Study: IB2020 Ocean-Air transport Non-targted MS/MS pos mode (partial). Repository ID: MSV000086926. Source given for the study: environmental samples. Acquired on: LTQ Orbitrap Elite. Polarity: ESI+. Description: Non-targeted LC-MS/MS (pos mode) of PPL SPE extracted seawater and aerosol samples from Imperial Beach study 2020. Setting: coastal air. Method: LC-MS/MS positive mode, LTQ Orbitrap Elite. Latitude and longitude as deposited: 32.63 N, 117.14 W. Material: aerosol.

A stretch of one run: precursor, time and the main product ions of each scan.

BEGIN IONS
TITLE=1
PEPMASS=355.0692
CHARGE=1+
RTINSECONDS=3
52.9463 4
56.9706 3
58.0608 3
79.9500 4
91.0566 100
109.0673 4
120.9259 4
156.1451 7
187.8101 5
212.8430 4
262.8450 4
268.9769 32
285.0078 82
286.9876 19
303.0185 48
355.0680 86
END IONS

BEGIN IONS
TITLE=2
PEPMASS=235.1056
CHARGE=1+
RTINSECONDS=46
111.0532 16
113.9635 6
119.0853 1
131.9737 7
133.1011 2
151.0386 48
151.0755 1
159.1169 2
175.0747 2
175.1117 3
177.0897 2
177.1275 2
189.0906 2
189.1271 3
189.1637 2
193.1229 2
207.1010 2
217.0853 3
217.1208 4
217.1587 3
217.1953 2
235.1059 100
END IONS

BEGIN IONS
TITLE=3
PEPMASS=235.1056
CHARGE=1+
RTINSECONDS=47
111.0532 16
113.9632 4
131.9736 7
133.1000 2
147.0787 1
149.0945 1
151.0385 48
151.0739 2
159.1157 2
175.0743 2
175.1112 3
175.1471 2
177.0904 2
179.1051 2
189.0512 2
189.0890 2
189.1262 3
193.1215 2
207.1360 2
211.9291 2
217.0847 3
217.1208 3
217.1579 4
235.1044 100
END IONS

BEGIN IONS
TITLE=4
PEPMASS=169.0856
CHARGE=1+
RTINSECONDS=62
56.9651 3
70.0648 7
81.0693 3
85.0280 3
95.0850 5
98.0593 3
99.0435 5
109.0278 6
109.0644 14
111.0437 7
113.0221 3
113.0586 3
123.0438 5
123.0800 19
127.0381 4
127.0751 14
137.0702 5
141.0544 15
141.0901 6
141.1014 4
144.9962 3
145.9971 4
151.0378 5
151.0490 5
151.0742 24
151.0855 10
155.0333 2
169.0847 100
END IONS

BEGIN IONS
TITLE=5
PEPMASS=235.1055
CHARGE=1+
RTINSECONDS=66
111.0531 15
131.9728 1
151.0384 42
175.0739 2
175.1105 2
177.1260 1
179.1049 2
189.0892 2
189.1265 2
189.1616 1
193.0843 1
193.1212 2
207.0995 1
217.0112 2
217.0988 1
217.1197 2
217.1581 3
235.1064 100
END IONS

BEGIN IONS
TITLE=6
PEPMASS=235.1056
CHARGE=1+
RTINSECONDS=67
111.0532 15
147.0802 1
151.0385 48
175.1107 2
175.1477 2
189.1266 2
207.1011 2
217.1214 2
217.1586 2
235.1065 100
END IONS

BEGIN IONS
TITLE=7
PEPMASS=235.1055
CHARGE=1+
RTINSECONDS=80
111.0531 15
147.1151 1
151.0385 41
161.0950 1
175.0736 2
175.1100 2
175.1471 1
189.0891 2
189.1255 2
193.0847 1
193.1206 1
217.0126 3
217.0480 1
217.0835 1
217.0972 2
217.1182 2
217.1582 2
235.1045 100
END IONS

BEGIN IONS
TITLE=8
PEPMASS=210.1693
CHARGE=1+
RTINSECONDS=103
83.9877 5
93.0120 4
99.0911 12
113.9626 8
128.0700 27
128.1061 5
136.0744 6
149.0221 16
150.0545 9
150.0900 12
160.0748 9
162.8744 4
164.0693 16
164.1061 12
165.0541 8
167.0699 5
168.0647 7
178.0492 10
178.0851 27
178.1223 10
182.0805 12
182.1163 6
186.9196 5
192.0290 9
192.0643 34
192.1010 100
192.1359 29
193.0485 14
END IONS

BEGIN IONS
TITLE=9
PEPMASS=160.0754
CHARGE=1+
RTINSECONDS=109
142.1213 1
160.0751 100
END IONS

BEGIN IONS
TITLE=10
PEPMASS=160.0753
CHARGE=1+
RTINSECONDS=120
160.0752 100
160.1107 13
END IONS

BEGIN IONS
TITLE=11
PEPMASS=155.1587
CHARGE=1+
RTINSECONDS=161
91.0537 17
92.0600 30
95.0486 2
109.0642 3
121.0975 77
155.1585 100
END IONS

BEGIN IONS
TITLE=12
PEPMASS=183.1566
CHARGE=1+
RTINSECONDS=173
123.0801 5
137.0958 3
165.0907 6
165.1462 100
183.1586 7
END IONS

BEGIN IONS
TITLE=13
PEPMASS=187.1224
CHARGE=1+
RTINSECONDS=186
109.0754 1
159.0434 1
159.0798 2
159.1159 1
187.1224 100
END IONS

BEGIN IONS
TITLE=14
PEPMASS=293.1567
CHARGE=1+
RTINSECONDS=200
105.0332 3
171.1206 86
172.1240 5
275.1469 5
293.1573 100
END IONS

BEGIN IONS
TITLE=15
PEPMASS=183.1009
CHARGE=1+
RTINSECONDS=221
81.0694 1
95.0486 1
95.0849 4
99.0434 13
105.0693 1
109.0643 3
109.1007 1
113.0587 2
119.0851 3
123.0435 4
123.0799 16
127.0748 1
137.0594 3
137.0956 12
141.0544 2
141.0904 34
147.0797 3
151.0388 2
151.0748 2
155.0695 2
155.1061 11
165.0549 2
165.0904 30
183.1030 100
END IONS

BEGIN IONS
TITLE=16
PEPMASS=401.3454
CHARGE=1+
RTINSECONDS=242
167.0691 3
182.1897 100
183.1934 5
217.1042 6
369.1159 7
END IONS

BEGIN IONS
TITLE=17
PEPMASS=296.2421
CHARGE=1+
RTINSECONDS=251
60.0658 20
91.9476 19
99.0442 38
130.0256 18
150.0640 21
152.0712 22
169.0863 20
171.1243 20
188.1100 19
190.0860 20
197.1172 48
204.7782 22
213.8638 18
234.1549 56
236.0913 69
236.1287 25
252.1311 22
264.0842 82
264.1241 47
264.1610 58
264.1965 31
268.0970 26
273.0443 30
278.1060 64
278.1418 100
278.1704 92
278.2117 45
291.0541 41
END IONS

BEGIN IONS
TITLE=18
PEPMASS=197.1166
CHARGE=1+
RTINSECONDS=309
91.0524 6
95.0474 8
99.0423 6
105.0694 5
107.0850 7
109.0643 6
109.1008 16
119.0850 8
123.0437 23
123.0800 14
123.1165 5
133.1008 45
135.1166 5
137.0594 26
137.0957 33
151.0751 7
151.1113 35
155.0697 6
155.1062 5
161.0956 17
165.0542 24
165.0905 25
169.1010 5
179.0703 10
179.1062 38
187.0536 6
191.0487 5
197.1183 100
END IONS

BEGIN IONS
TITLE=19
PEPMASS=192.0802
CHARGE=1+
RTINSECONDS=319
160.0755 5
164.0791 1
164.1063 1
167.0820 1
169.0645 28
174.0912 1
192.0800 100
END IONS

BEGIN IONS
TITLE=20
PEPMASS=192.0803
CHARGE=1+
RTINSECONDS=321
160.0755 2
164.0795 2
164.1061 1
169.0644 22
192.0805 100
END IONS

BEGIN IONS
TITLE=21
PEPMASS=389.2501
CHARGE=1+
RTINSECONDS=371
345.1655 1
357.1311 1
371.1473 1
371.1855 1
389.2496 100
END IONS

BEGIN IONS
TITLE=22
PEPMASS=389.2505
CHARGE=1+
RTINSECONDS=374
137.0587 1
343.1909 1
345.1641 1
357.0936 1
357.1308 1
371.1453 1
371.1826 1
389.2493 100
END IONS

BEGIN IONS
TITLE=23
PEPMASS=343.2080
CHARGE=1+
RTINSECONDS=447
240.2314 78
343.2083 100
END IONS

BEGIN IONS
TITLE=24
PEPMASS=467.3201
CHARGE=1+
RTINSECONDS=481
101.0593 100
END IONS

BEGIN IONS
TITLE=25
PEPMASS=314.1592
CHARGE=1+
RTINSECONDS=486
296.1281 82
296.1676 100
END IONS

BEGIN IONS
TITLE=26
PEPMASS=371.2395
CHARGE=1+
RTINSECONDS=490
371.2039 100
371.2406 31
END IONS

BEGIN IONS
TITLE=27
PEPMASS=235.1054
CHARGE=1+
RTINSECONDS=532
111.0533 21
151.0388 54
152.0420 3
235.1057 100
END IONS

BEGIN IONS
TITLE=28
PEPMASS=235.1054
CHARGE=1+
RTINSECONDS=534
111.0532 18
151.0387 47
235.1056 100
END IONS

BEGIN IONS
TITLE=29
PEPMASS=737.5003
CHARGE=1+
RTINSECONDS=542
554.7548 1
737.4999 100
END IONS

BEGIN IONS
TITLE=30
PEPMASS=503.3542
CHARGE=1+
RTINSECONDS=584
502.3351 1
503.2959 14
503.3554 100
END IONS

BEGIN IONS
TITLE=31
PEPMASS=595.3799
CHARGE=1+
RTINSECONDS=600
81.0697 69
93.0695 49
95.0854 100
97.0643 68
107.0851 65
109.0642 42
109.1010 94
121.0644 45
121.1008 48
123.1167 46
129.0539 63
135.0807 46
147.1154 72
153.0908 42
177.0347 42
221.1151 56
225.0733 50
265.1810 47
275.1608 46
321.1703 81
323.1483 43
323.1806 44
334.2388 50
351.2559 45
363.2136 48
441.4535 43
509.3017 50
559.3169 94
END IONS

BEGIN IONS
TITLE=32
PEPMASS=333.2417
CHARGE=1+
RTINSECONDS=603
81.0695 5
83.0852 4
95.0851 9
107.0851 4
109.1006 11
121.1012 6
123.0804 4
123.1163 8
133.1005 5
135.1164 6
137.1318 5
147.1166 5
149.0961 4
149.1321 7
161.1311 4
163.1479 4
175.1474 5
177.1627 4
201.1629 4
273.1846 5
273.2198 7
287.2366 4
291.2299 4
301.2138 9
315.1947 5
315.2294 20
315.2654 8
333.2391 100
END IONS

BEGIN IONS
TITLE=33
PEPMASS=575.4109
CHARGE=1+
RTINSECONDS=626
50.0707 1
50.9115 1
67.9814 1
107.0843 1
109.0644 1
210.0156 1
331.2630 1
437.2381 1
552.8394 1
566.4801 1
575.4175 100
END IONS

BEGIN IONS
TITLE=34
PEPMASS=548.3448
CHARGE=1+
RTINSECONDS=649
89.0594 83
95.0850 90
97.0639 62
101.0590 40
107.0846 66
109.0642 61
109.1005 72
115.0744 44
119.0853 41
121.1004 62
123.0798 57
123.1161 100
125.0595 43
133.0852 88
133.1005 61
135.0794 43
137.1323 40
139.1106 55
151.0956 60
155.0695 67
157.0862 43
169.0848 94
173.0951 44
179.1432 40
181.0848 77
199.0966 51
213.1120 41
219.0662 40
END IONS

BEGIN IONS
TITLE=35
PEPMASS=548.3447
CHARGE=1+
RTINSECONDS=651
81.0695 58
85.1004 41
87.0434 43
89.0593 53
93.0693 44
99.9983 42
107.0846 74
109.1003 100
111.0791 62
121.1005 58
123.0793 92
124.9352 40
125.0954 64
129.0540 40
135.0789 77
139.0745 94
149.0948 42
151.0949 60
151.1971 41
159.1148 39
161.1305 45
163.1461 41
169.0844 74
175.0744 47
181.0845 74
195.0999 80
300.2665 39
303.2350 38
END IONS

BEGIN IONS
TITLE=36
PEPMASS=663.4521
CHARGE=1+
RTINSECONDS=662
206.4787 14
663.4479 100
END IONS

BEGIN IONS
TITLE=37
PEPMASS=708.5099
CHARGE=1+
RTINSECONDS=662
587.4095 100
END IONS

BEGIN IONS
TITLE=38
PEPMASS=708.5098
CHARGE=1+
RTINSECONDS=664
351.9384 41
495.2615 100
551.3228 90
END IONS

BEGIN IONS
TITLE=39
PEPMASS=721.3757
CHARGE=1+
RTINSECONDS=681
265.1808 2
397.2735 2
601.4235 3
721.3729 100
END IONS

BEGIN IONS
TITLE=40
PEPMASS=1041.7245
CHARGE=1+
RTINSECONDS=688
141.8471 4
1041.7234 100
END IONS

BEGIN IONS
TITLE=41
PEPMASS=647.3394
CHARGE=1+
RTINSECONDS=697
527.3911 3
528.3905 1
647.3387 100
END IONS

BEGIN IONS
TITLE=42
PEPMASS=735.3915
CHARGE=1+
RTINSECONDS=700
55.8980 1
59.0479 1
109.1016 2
127.1247 1
141.9697 1
142.0117 1
151.0500 1
164.9922 1
247.0495 1
283.2637 3
284.2667 1
311.2941 2
327.6506 1
353.3855 1
527.8737 1
615.4406 3
648.3669 1
648.6283 1
735.3883 100
END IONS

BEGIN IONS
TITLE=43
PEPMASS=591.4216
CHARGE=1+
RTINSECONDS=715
52.9475 2
64.9392 2
85.1024 2
109.1013 2
113.9788 3
142.9385 2
145.8599 2
185.9161 2
186.2358 3
195.0979 4
281.1136 2
415.7396 3
422.4574 3
423.1716 3
432.0716 2
479.2326 14
490.4573 2
493.4850 2
497.0359 2
531.3960 7
535.2941 37
573.4221 3
591.4224 100
END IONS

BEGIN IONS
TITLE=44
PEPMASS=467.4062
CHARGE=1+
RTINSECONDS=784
59.9388 2
66.9516 1
71.0849 2
75.0968 2
77.9183 3
85.9268 2
124.8906 2
142.9372 4
254.7517 2
327.0767 19
362.2400 2
397.1558 12
406.0137 2
436.7503 2
467.4047 100
END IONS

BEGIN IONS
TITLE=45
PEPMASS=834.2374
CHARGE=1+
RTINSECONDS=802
91.0569 25
149.0444 18
167.0549 54
168.0558 8
221.0843 17
225.0427 31
239.0942 86
240.0950 28
241.0907 20
285.0084 19
299.0608 100
300.0614 41
301.0589 40
303.0211 14
344.9742 13
346.9725 11
355.0691 81
356.0695 47
357.0666 67
359.0271 42
360.0273 22
361.0245 26
373.0799 14
375.0778 10
415.0325 13
417.0345 14
418.9942 8
420.9931 9
END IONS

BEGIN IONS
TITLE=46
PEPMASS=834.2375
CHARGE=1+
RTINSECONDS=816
91.0570 29
149.0443 21
167.0552 54
168.0546 9
221.0838 15
225.0425 28
239.0945 87
240.0953 22
241.0918 21
285.0090 20
286.0090 8
299.0611 100
300.0618 37
301.0589 40
303.0198 13
344.9758 13
346.9736 11
355.0692 85
356.0696 37
357.0672 57
359.0280 41
360.0283 20
361.0255 28
373.0790 14
374.0789 8
375.0780 10
417.0338 11
420.9922 9
END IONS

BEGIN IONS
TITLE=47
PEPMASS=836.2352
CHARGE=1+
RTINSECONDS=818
91.0569 32
149.0440 13
167.0549 57
168.0542 17
169.0513 17
225.0433 23
227.0389 17
239.0941 80
240.0953 39
241.0911 47
285.0077 16
299.0615 69
300.0621 46
301.0583 78
302.0594 22
303.0554 17
346.9722 15
355.0683 44
356.0706 49
357.0662 100
358.0665 38
359.0255 23
359.0572 24
360.0262 18
361.0244 48
362.0250 20
375.0751 14
420.9919 14
END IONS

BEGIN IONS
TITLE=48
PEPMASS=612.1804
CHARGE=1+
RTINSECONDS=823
91.0569 38
114.0729 10
149.0444 7
167.0550 32
168.0556 7
169.0520 8
221.0834 10
239.0944 51
240.0947 18
241.0919 25
268.9785 9
270.9745 6
285.0094 23
286.0088 10
287.0084 14
299.0607 36
300.0615 18
301.0580 32
303.0202 13
305.0175 10
346.9736 6
355.0688 61
356.0690 35
357.0669 100
373.0776 12
375.0768 12
417.0349 9
420.9935 19
END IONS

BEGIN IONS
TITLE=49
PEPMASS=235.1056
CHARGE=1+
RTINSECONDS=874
111.0531 18
151.0385 48
161.0959 2
175.0748 2
175.1114 2
189.1268 2
211.9277 2
217.0854 2
217.1211 3
217.1578 3
235.1062 100
END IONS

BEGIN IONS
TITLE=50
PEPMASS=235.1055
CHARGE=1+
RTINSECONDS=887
111.0531 18
151.0385 50
175.0750 2
175.1111 2
175.1481 2
189.0910 2
189.1634 2
193.1227 2
217.1208 3
217.1579 3
235.1061 100
END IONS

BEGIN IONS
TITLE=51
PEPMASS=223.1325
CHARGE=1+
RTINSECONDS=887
107.0850 7
121.1003 7
123.0800 5
135.0802 12
139.0742 5
145.1003 5
149.0586 8
149.0951 10
149.1321 5
151.0748 5
153.1274 5
163.0745 16
163.1108 16
163.1466 6
165.0897 6
165.1256 6
177.0898 16
177.1269 12
181.0852 10
187.1115 7
191.0328 8
191.0690 7
195.0801 6
195.1008 5
205.0845 11
205.1214 22
205.1577 8
223.1302 100
END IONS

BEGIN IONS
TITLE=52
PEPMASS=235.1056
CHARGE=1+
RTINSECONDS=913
73.0803 2
77.9995 2
93.0692 2
104.8458 2
105.8752 2
111.0530 19
147.0804 4
147.1169 3
151.0384 48
151.0750 2
152.9546 2
161.0955 2
175.0752 4
175.1118 4
175.1472 3
177.1276 2
189.0914 4
189.1272 4
189.1638 2
193.1222 4
207.0803 2
207.1020 3
207.1185 2
217.0497 3
217.0849 4
217.1218 8
217.1585 4
235.1062 100
END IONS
